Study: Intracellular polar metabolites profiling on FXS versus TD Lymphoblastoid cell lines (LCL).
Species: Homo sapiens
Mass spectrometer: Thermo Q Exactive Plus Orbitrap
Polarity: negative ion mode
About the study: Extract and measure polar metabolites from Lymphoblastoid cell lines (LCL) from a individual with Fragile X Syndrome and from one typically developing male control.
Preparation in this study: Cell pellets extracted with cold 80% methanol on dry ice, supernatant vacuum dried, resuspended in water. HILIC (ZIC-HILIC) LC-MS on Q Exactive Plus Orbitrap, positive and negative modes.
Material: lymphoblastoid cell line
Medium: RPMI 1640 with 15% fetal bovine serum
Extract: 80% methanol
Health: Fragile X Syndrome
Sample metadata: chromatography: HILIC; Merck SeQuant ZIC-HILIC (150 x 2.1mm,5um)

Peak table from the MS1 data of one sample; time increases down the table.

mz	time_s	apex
230.105	582	8.7e4
135.066	582	8.0e4
199.062	582	5.8e4
124.028	582	5.7e4
142.040	582	5.3e4
199.097	582	4.1e4
445.053	583	1.4e5
146.060	583	5.6e4
199.073	583	5.5e4
126.018	583	4.9e4
99.007	585	6.8e4
265.148	585	5.7e4
96.965	586	1.3e5
159.102	586	5.2e4
144.066	586	4.7e4
137.023	586	3.7e4
311.169	587	2.0e5
627.934	587	7.3e4
325.184	588	2.6e5
723.912	588	1.3e5
603.966	588	1.2e5
319.044	588	1.2e5
161.082	588	1.0e5
252.490	588	9.4e4
127.050	588	9.3e4
122.028	588	7.1e4
312.464	588	5.4e4
139.006	588	5.2e4
213.078	588	4.2e4
516.973	589	2.8e5
289.033	589	2.7e5
535.038	589	2.4e5
264.474	589	1.6e5
297.153	589	1.1e5
122.020	589	7.7e4
339.200	589	7.4e4
102.987	589	6.6e4
387.010	589	6.3e4
149.008	589	6.1e4
76.990	589	5.6e4
576.948	589	5.5e4
87.019	589	4.0e4
197.894	589	3.8e4
549.940	589	3.7e4
674.925	589	4.9e4
74.992	591	3.1e5
90.970	591	2.6e5
286.478	591	2.5e5
423.162	591	1.5e5
409.146	591	1.1e5
152.995	591	1.0e5
122.019	591	9.7e4
528.459	591	5.2e4
226.996	591	3.8e4
156.066	591	3.8e4
575.962	591	6.9e4
536.041	591	4.4e4
170.996	592	2.1e5
421.066	592	1.9e5
565.960	592	4.1e4
565.084	592	5.5e4
647.917	592	3.8e4
110.043	594	7.5e4
90.008	595	3.7e5
108.019	595	3.4e5
93.008	595	2.7e5
172.062	595	2.5e5
152.985	595	2.3e5
173.046	595	2.3e5
146.071	595	2.1e5
198.078	595	2.0e5
158.046	595	1.7e5
116.024	595	1.6e5
201.078	595	1.6e5
184.062	595	1.6e5
210.078	595	1.5e5
191.057	595	1.4e5
94.003	595	1.3e5
139.050	595	1.3e5
188.057	595	1.3e5
138.066	595	1.3e5
225.089	595	1.3e5
213.089	595	1.3e5
166.061	595	1.2e5
160.062	595	1.1e5
200.057	595	1.1e5
108.055	595	1.1e5
196.062	595	1.1e5
140.045	595	1.0e5
119.060	595	1.0e5
174.066	595	9.9e4
174.078	595	9.7e4
147.030	595	9.3e4
282.020	595	9.2e4
212.094	595	9.2e4
117.020	595	9.2e4
200.094	595	9.0e4
165.077	595	9.0e4
162.078	595	8.7e4
211.073	595	8.6e4
203.057	595	8.5e4
169.051	595	8.4e4
89.013	595	8.0e4
229.084	595	7.9e4
159.030	595	7.8e4
176.046	595	7.7e4
176.057	595	7.6e4
203.093	595	7.6e4
226.073	595	7.6e4
204.088	595	7.5e4
155.035	595	7.3e4
193.072	595	7.1e4
188.093	595	6.8e4
158.035	595	6.8e4
162.030	595	6.5e4
142.040	595	6.4e4
172.051	595	6.3e4
158.071	595	6.2e4
182.046	595	6.1e4
154.061	595	6.1e4
218.068	595	6.1e4
219.088	595	5.9e4
76.003	595	5.9e4
185.046	595	5.7e4
115.014	595	5.7e4
240.089	595	5.4e4
213.078	595	5.2e4
170.046	595	5.1e4
220.084	595	4.9e4
108.032	595	4.8e4
158.054	595	4.6e4
227.105	595	4.6e4
218.104	595	4.2e4
269.116	595	4.2e4
147.055	595	4.2e4
168.041	595	4.2e4
246.100	595	4.1e4
217.073	595	4.0e4
197.057	595	4.0e4
238.085	595	4.0e4
135.049	596	1.6e5
96.971	596	7.5e4
199.073	596	6.0e4
157.116	596	4.7e4
136.039	596	4.4e4
176.082	596	3.9e4
212.057	596	3.8e4
500.973	597	4.2e4
76.990	598	4.0e4
122.019	599	7.4e4
122.028	599	7.0e4
289.116	599	6.8e4
149.035	599	5.2e4
308.978	599	4.5e4
189.051	601	5.0e4
90.932	601	4.8e4
141.055	601	3.9e4
213.149	601	3.7e4
254.913	602	2.2e5
96.965	602	7.3e4
125.899	602	6.5e4
362.051	602	6.3e4
195.991	602	5.0e4
96.976	602	4.6e4
317.099	602	4.5e4
183.138	602	3.7e4
138.066	604	1.7e5
152.001	604	5.9e4
122.027	604	5.6e4
112.050	604	5.4e4
122.031	604	5.1e4
141.029	604	4.6e4
176.926	604	4.3e4
180.077	604	4.1e4
625.946	604	7.4e4
132.019	607	9.6e4
193.072	607	7.4e4
236.902	607	6.6e4
190.061	607	5.4e4
96.972	607	5.3e4
185.046	607	5.3e4
217.073	607	4.8e4
89.013	607	4.4e4
94.040	607	4.3e4
155.045	607	4.1e4
140.071	607	4.0e4
96.044	607	3.7e4
338.989	607	1.9e5
175.035	608	3.1e5
132.029	608	2.1e5
357.000	608	1.2e5
179.019	608	7.3e4
142.040	608	5.0e4
325.071	608	4.6e4
123.030	608	4.5e4
199.073	608	4.1e4
102.018	608	3.9e4
197.894	608	3.9e4
259.023	610	3.4e5
196.894	610	3.2e5
